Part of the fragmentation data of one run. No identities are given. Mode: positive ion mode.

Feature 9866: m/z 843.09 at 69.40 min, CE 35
TALL, 33-100%: 506.95 557.23 567.07 692.33 711.12 725.80 784.99 807.03 808.03 823.63 825.14
MEDIUM, 8-33%: 569.30 669.83 783.60

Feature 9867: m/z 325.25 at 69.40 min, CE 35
TALL, 33-100%: 269.15 307.15
MEDIUM, 8-33%: 268.20
SHORT, 0-8%: 94.96 123.07 183.02 213.11 225.04 247.10 267.17 270.25 279.29 289.24 308.32

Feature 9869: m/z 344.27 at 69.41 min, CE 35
TALL, 33-100%: 326.19
SHORT, 0-8%: 295.21 308.35 313.13 327.21

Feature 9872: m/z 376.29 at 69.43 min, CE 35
TALL, 33-100%: 327.10 341.10 358.16 359.17
MEDIUM, 8-33%: 130.82 180.22 280.74 305.29 308.26 313.37 317.31 318.01 334.70 340.46

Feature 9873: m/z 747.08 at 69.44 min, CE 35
TALL, 33-100%: 264.59 573.89 653.70 673.38 688.02 700.46 703.69 728.91
MEDIUM, 8-33%: 309.18 313.43 369.22 513.35 566.81 639.02

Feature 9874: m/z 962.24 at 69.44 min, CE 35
TALL, 33-100%: 683.27 780.08 787.52 914.60 915.72 918.58 949.47
MEDIUM, 8-33%: 587.19

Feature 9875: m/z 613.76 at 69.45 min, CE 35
TALL, 33-100%: 305.11 306.15 307.55 375.69 455.17 473.13 479.37 509.85 544.54 556.22 586.24 590.46 595.21 596.30

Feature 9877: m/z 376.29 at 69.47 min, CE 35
TALL, 33-100%: 305.41 335.13 341.19 358.13 359.14
MEDIUM, 8-33%: 117.00 151.02 159.07 284.78 313.14 327.32 330.18 340.08 354.35

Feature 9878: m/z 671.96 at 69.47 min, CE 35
TALL, 33-100%: 233.99 264.82 309.50 371.02 415.11 455.18 473.29 554.61 625.95 653.27 653.98 661.09
MEDIUM, 8-33%: 220.94 384.88

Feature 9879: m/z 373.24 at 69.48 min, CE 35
TALL, 33-100%: 355.15
MEDIUM, 8-33%: 279.11 281.29 309.15 327.26 337.18 338.20 356.04
SHORT, 0-8%: 132.20 263.05 310.31 311.24 335.42 345.26

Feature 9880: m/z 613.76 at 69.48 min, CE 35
TALL, 33-100%: 307.43
MEDIUM, 8-33%: 308.34 309.10 349.12 367.39 402.68 483.33 507.46 509.50 567.27 594.77 595.74 596.37 613.50

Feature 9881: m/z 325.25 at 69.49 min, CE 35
TALL, 33-100%: 269.13 307.13
MEDIUM, 8-33%: 268.20
SHORT, 0-8%: 123.01 134.99 137.01 156.96 213.13 225.12 247.30 267.31 279.04 289.28 308.25

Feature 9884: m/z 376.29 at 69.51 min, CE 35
TALL, 33-100%: 305.36 334.78 341.25 358.10 359.11
MEDIUM, 8-33%: 241.15 271.01 312.97 327.26 331.19 340.55 345.11 349.02 376.24

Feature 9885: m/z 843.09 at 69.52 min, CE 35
TALL, 33-100%: 296.33 407.29 495.30 545.28 650.54 672.75 727.82 735.61 778.49 783.70 821.66 825.07 843.12
MEDIUM, 8-33%: 575.72

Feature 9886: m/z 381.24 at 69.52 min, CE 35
TALL, 33-100%: 308.37 363.22
SHORT, 0-8%: 168.00 199.04 218.86 251.21 260.82 293.14 309.06 323.17 337.37 339.89 345.11 364.18

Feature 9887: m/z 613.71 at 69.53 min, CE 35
TALL, 33-100%: 306.32 307.34 351.11 451.00 507.15 595.44 605.03 613.62
MEDIUM, 8-33%: 297.69 305.04 309.20 363.41 369.10 509.39

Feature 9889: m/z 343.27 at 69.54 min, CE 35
TALL, 33-100%: 325.20
SHORT, 0-8%: 307.27

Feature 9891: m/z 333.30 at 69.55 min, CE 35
TALL, 33-100%: 193.01 287.15
MEDIUM, 8-33%: 117.00 139.00 140.89 256.86 275.07 284.87 289.22 297.10 304.50 305.32 314.68 315.29

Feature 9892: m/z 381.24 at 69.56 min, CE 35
TALL, 33-100%: 308.25 363.28
SHORT, 0-8%: 277.21 295.08 319.22 321.01 323.09 335.10 339.86 345.11 353.38 364.29 371.79 381.19

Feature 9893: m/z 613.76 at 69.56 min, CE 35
TALL, 33-100%: 220.95 305.32 307.31 324.27 381.18 415.25 427.48 464.21 473.30 509.65 572.11 576.86 596.38 604.81

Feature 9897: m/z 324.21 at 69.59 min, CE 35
TALL, 33-100%: 268.11
SHORT, 0-8%: 212.05

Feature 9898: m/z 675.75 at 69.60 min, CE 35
TALL, 33-100%: 657.52
MEDIUM, 8-33%: 269.14 308.83 430.93 499.35 560.38 637.79 652.53
SHORT, 0-8%: 351.16 356.88 478.08 500.25 621.77 639.50

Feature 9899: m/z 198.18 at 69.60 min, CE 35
TALL, 33-100%: 68.91 80.83 82.90 94.93 96.84 106.98 110.99 120.93
MEDIUM, 8-33%: 78.87 92.89 99.91 113.99 128.12 179.95

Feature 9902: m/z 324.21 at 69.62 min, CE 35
TALL, 33-100%: 268.12
SHORT, 0-8%: 212.13

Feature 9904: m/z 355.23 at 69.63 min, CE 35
TALL, 33-100%: 313.92 337.21
SHORT, 0-8%: 243.24 261.08 267.17 297.28 309.22 313.14 319.21 327.18 331.22 332.06

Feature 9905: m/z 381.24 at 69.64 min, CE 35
TALL, 33-100%: 308.33 363.19
MEDIUM, 8-33%: 323.16
SHORT, 0-8%: 250.82 262.99 275.08 293.08 296.08 335.16 343.69 345.18 353.29 364.30 371.97

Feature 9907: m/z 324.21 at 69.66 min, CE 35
TALL, 33-100%: 268.11
SHORT, 0-8%: 212.13

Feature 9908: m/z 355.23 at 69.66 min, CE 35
TALL, 33-100%: 313.80 337.20
SHORT, 0-8%: 243.21 261.08 282.24 309.22 319.30 327.09 331.66 338.23

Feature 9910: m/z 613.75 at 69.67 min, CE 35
TALL, 33-100%: 291.43 305.42 306.44 307.38 308.88 454.78 455.54 525.33 567.67 595.87 596.98
MEDIUM, 8-33%: 221.34 415.26 595.04

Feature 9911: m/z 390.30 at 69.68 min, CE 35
TALL, 33-100%: 341.33
MEDIUM, 8-33%: 355.18 359.04 372.10 373.12
SHORT, 0-8%: 181.20 313.12 316.14 354.45 381.23

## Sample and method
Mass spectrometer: LTQ-FT (Thermo Fisher Scientific)
Run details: blank injection
Data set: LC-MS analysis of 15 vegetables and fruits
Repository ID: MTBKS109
